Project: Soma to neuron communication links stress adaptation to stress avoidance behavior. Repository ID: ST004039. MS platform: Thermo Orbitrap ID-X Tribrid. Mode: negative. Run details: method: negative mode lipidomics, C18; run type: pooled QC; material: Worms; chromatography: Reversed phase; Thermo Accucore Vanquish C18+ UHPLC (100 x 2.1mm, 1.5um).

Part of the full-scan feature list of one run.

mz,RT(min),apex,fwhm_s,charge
340.2933,15.90,6.9e4,30,-
353.1601,15.90,6.8e4,9,-
423.3839,15.90,6.5e4,108,-
499.2908,15.90,6.0e4,55,-
387.2747,15.90,5.0e4,56,-
367.1757,15.90,4.6e4,18,-
543.2805,15.90,4.6e4,14,-
254.2204,15.90,4.6e4,23,-
559.2757,15.90,4.4e4,17,-
476.2578,15.90,4.4e4,44,-
463.3276,15.90,4.3e4,46,-
1487.1881,15.92,8.5e4,6,1
786.5551,15.92,7.0e4,8,-
549.2913,15.92,5.8e4,44,-
341.1237,15.92,5.2e4,58,-
862.6439,15.92,4.4e4,14,-
397.2956,15.92,4.3e4,17,-
551.3069,15.92,4.2e4,21,-
689.5670,15.95,2.0e5,8,1
817.6426,15.95,1.3e5,8,-
662.5492,15.95,1.2e5,6,-
757.6197,15.95,1.1e5,12,-
772.6299,15.95,8.9e4,6,-
425.2904,15.95,5.5e4,12,-
467.3738,15.95,4.6e4,30,-
471.2959,15.95,4.4e4,20,-
362.1898,15.95,4.3e4,21,-
802.5956,15.97,2.1e5,8,-
807.6143,15.97,9.1e4,8,1
309.1705,15.97,7.6e4,570,-
289.0927,15.97,5.9e4,434,-
330.1637,15.97,5.7e4,41,-
515.3220,15.97,5.4e4,105,-
323.1498,15.97,4.6e4,23,-
273.9784,15.97,4.3e4,6,-
289.9981,16.00,8.0e4,43,-
910.6528,16.00,6.1e4,6,-
427.2696,16.00,5.6e4,43,-
515.2494,16.00,5.5e4,43,-
314.0098,16.00,5.4e4,38,-
337.2360,16.00,4.7e4,8,-
281.1755,16.00,4.4e4,8,-
711.6136,16.02,3.9e5,6,1
794.5694,16.02,3.8e5,6,1
887.6569,16.02,5.0e4,11,-
893.6949,16.05,3.3e5,8,1
680.5830,16.05,2.9e5,8,1
756.5546,16.05,7.2e4,6,-
335.1709,16.07,8.6e4,139,-
521.2599,16.07,6.3e4,35,-
481.2286,16.07,4.7e4,18,-
507.2806,16.07,4.7e4,40,-
437.2387,16.07,4.6e4,38,-
944.6119,16.10,3.9e5,6,1
906.6657,16.10,3.1e5,8,1
814.5945,16.10,9.2e4,9,-
349.1863,16.10,5.8e4,55,-
483.3322,16.10,5.4e4,14,-
830.6273,16.12,2.9e5,9,1
585.3283,16.12,1.2e5,9,-
449.2025,16.12,1.0e5,79,-
835.6263,16.12,9.0e4,8,-
413.2905,16.12,7.6e4,49,-
455.2646,16.12,6.9e4,73,-
545.2600,16.12,5.9e4,72,-
427.3423,16.12,5.7e4,23,-
507.2443,16.12,5.4e4,43,-
727.5517,16.15,3.2e5,9,-
639.5200,16.15,3.2e5,12,1
796.5463,16.15,2.7e5,8,1
922.6526,16.15,2.1e5,8,1
813.6452,16.15,9.0e4,6,-
591.3020,16.15,6.2e4,108,-
535.3121,16.15,6.0e4,26,-
864.6436,16.15,6.0e4,9,-
420.2315,16.15,5.9e4,24,-
383.2070,16.15,5.6e4,44,-
447.1868,16.15,5.1e4,41,-
462.2423,16.15,5.0e4,56,-
559.3484,16.15,4.6e4,41,-
943.6706,16.18,1.7e5,11,1
537.4883,16.18,1.1e5,6,-
531.2807,16.18,9.0e4,76,-
457.2075,16.18,6.6e4,76,-
393.2125,16.18,5.6e4,79,-
763.5508,16.20,1.8e5,6,-
687.5198,16.20,1.7e5,8,-
844.6074,16.20,9.1e4,11,-
626.5722,16.20,8.3e4,14,-
280.2361,16.20,4.9e4,52,-
367.1757,16.20,4.3e4,18,-
704.5102,16.23,3.7e5,8,1
782.5694,16.23,2.7e5,6,1
677.4911,16.23,2.1e5,6,-
898.6526,16.23,1.0e5,14,1
337.2359,16.23,5.7e4,21,-
543.2808,16.23,4.9e4,9,-
376.1690,16.23,4.4e4,17,-
852.5722,16.25,2.0e5,9,1
811.5934,16.25,1.3e5,6,-
822.5622,16.25,1.3e5,12,1
315.2175,16.25,5.5e4,122,-
325.3109,16.25,5.2e4,8,-
816.6556,16.28,1.7e5,6,-
949.6847,16.28,1.0e5,6,1
766.5747,16.30,1.8e5,11,1
975.6976,16.30,1.1e5,8,1
678.5391,16.30,7.5e4,15,-
840.5726,16.30,5.6e4,6,-
527.3222,16.30,4.7e4,14,-
445.2075,16.33,1.4e5,81,-
680.5828,16.33,6.7e4,6,-
416.2368,16.33,5.4e4,8,-
906.5804,16.33,5.3e4,11,-
321.1917,16.33,5.1e4,69,-
261.1705,16.33,4.7e4,12,-
445.2802,16.33,4.6e4,40,-
704.5548,16.35,4.0e5,11,-
1486.1583,16.35,3.6e5,6,1
491.4077,16.35,2.4e5,8,-
842.6257,16.35,1.8e5,6,1
695.5821,16.35,1.4e5,6,-
645.5578,16.35,1.2e5,6,-
805.5698,16.35,9.7e4,8,-
829.5585,16.35,5.7e4,6,-
257.2395,16.35,5.4e4,73,-
391.2332,16.35,5.2e4,11,-
441.2125,16.35,5.2e4,40,-
529.2650,16.35,5.0e4,11,-
270.2518,16.35,4.7e4,23,-
369.2279,16.35,4.3e4,17,-
258.1061,16.35,4.3e4,23,-
1460.1423,16.38,3.2e5,6,1
808.5849,16.38,3.0e5,8,1
360.1741,16.38,5.6e4,21,-
339.2538,16.38,5.5e4,20,-
353.3057,16.38,5.4e4,17,-
359.2435,16.38,5.3e4,79,-
589.2862,16.38,5.0e4,9,-
529.3014,16.38,4.6e4,12,-
376.2055,16.38,4.5e4,14,-
499.3635,16.38,4.5e4,12,-
459.2959,16.38,4.3e4,43,-
759.6010,16.40,2.5e5,6,1
1435.1307,16.40,1.9e5,6,-
942.6404,16.40,9.4e4,8,1
346.1585,16.40,5.4e4,18,-
325.3111,16.40,4.2e4,8,-
845.6742,16.43,2.2e5,8,-
700.6088,16.43,1.4e5,6,-
779.5546,16.43,7.4e4,6,-
397.2227,16.43,6.1e4,46,-
727.6087,16.45,3.0e5,6,-
585.5097,16.45,1.9e5,6,-
689.5355,16.45,1.3e5,9,1
981.7112,16.45,1.1e5,9,-
365.2670,16.45,1.0e5,23,-
727.5511,16.45,5.8e4,6,-
828.6557,16.51,3.1e5,6,1
694.5985,16.51,6.7e4,6,-
353.1602,16.51,4.5e4,24,-
671.6025,16.53,3.9e5,6,-
641.5469,16.53,1.9e5,6,-
1473.1459,16.53,1.6e5,6,-
705.5624,16.53,1.4e5,8,-
738.5330,16.53,9.8e4,6,-
474.2861,16.53,5.5e4,43,-
431.2645,16.53,5.2e4,47,-
858.6660,16.56,3.1e5,8,1
297.0470,16.56,3.1e5,6,-
654.5678,16.56,2.5e5,8,-
750.5856,16.56,2.3e5,9,1
700.5715,16.56,1.5e5,9,-
684.5770,16.56,1.5e5,6,-
314.0775,16.56,1.4e5,6,-
758.5222,16.56,1.3e5,6,-
740.6040,16.56,1.2e5,6,-
1488.1361,16.56,1.1e5,8,-
742.6212,16.56,8.3e4,14,-
427.2333,16.56,7.6e4,73,-
332.1430,16.56,6.7e4,52,-
429.1762,16.56,6.5e4,84,-
334.1587,16.56,6.0e4,209,-
425.2905,16.56,5.4e4,61,-
385.2956,16.56,5.3e4,53,-
754.6181,16.58,2.7e5,8,1
702.5428,16.58,2.5e5,8,-
729.5200,16.58,2.3e5,6,-
1480.1084,16.58,2.3e5,9,1
844.6464,16.58,1.4e5,11,-
487.2908,16.58,8.4e4,64,-
355.1394,16.58,7.2e4,84,-
573.3279,16.58,6.5e4,20,-
559.2756,16.58,6.1e4,49,-
455.3373,16.58,5.0e4,17,-
791.5544,16.61,2.0e5,11,1
389.2176,16.61,1.4e5,35,-
325.1655,16.61,1.4e5,69,-
503.2858,16.61,1.1e5,78,-
848.6373,16.61,9.6e4,6,-
